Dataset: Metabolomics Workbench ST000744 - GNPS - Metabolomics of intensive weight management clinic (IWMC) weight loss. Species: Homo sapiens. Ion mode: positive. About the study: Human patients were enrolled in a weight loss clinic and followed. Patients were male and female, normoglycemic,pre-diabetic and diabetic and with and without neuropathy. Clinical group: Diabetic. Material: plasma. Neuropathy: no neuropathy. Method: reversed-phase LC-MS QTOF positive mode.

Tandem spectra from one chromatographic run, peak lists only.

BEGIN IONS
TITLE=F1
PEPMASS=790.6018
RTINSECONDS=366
732.5505 100
184.0727 24
END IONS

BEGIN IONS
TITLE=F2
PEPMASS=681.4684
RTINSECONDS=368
681.4779 100
119.0856 39
621.3045 6
621.3426 3
664.4784 1
565.2485 1
END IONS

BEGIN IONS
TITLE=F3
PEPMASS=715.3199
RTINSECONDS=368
574.5140 100
574.4791 90
184.0695 87
600.4922 7
END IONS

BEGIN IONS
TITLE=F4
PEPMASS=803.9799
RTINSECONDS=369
783.5679 100
782.5614 90
745.4731 85
621.4827 84
184.0730 78
784.5689 40
185.0737 10
599.4907 7
758.5657 6
758.5915 4
599.5135 4
801.9694 3
125.0002 3
146.9840 2
86.0985 2
783.6145 2
489.2564 2
END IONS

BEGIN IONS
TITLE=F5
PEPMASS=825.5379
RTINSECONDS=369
767.5803 100
184.0730 47
478.3362 20
642.5364 11
767.6073 10
640.5219 8
758.5774 6
783.5836 3
782.5724 3
766.4991 3
765.5420 3
END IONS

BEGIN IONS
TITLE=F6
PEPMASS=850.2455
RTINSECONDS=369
850.2502 100
355.0671 28
371.0989 26
815.2207 23
445.1172 14
429.0822 11
341.0249 11
281.0541 7
790.5943 6
429.1003 6
577.1306 5
503.1245 5
445.1363 4
184.0697 4
519.1395 4
266.9998 4
223.0628 3
792.6076 2
297.0877 2
389.1058 2
792.5660 2
621.4869 2
223.0733 1
355.0996 1
207.0253 1
371.0736 1
268.9774 1
815.1853 1
804.5753 1
END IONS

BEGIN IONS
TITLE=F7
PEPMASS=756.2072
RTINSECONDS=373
184.0717 100
185.0747 5
END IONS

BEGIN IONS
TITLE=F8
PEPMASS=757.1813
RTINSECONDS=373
184.0734 100
185.0746 17
478.3363 7
733.5580 4
END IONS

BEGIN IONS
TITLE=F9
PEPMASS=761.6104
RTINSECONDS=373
184.0724 100
185.0753 53
186.0766 41
759.1434 8
187.0799 6
124.9991 3
END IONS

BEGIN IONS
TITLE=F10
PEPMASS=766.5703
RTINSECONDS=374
766.5604 100
625.5065 45
758.5614 16
184.0728 14
581.5425 7
624.5038 6
623.4985 3
580.5322 1
579.5347 1
END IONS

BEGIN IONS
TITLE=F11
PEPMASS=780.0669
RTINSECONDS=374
721.4760 100
759.5719 99
597.4835 80
758.5681 69
184.0724 53
760.5714 48
575.4950 23
146.9800 8
185.0759 7
END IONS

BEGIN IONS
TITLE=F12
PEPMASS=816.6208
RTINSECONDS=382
758.5668 100
184.0718 15
END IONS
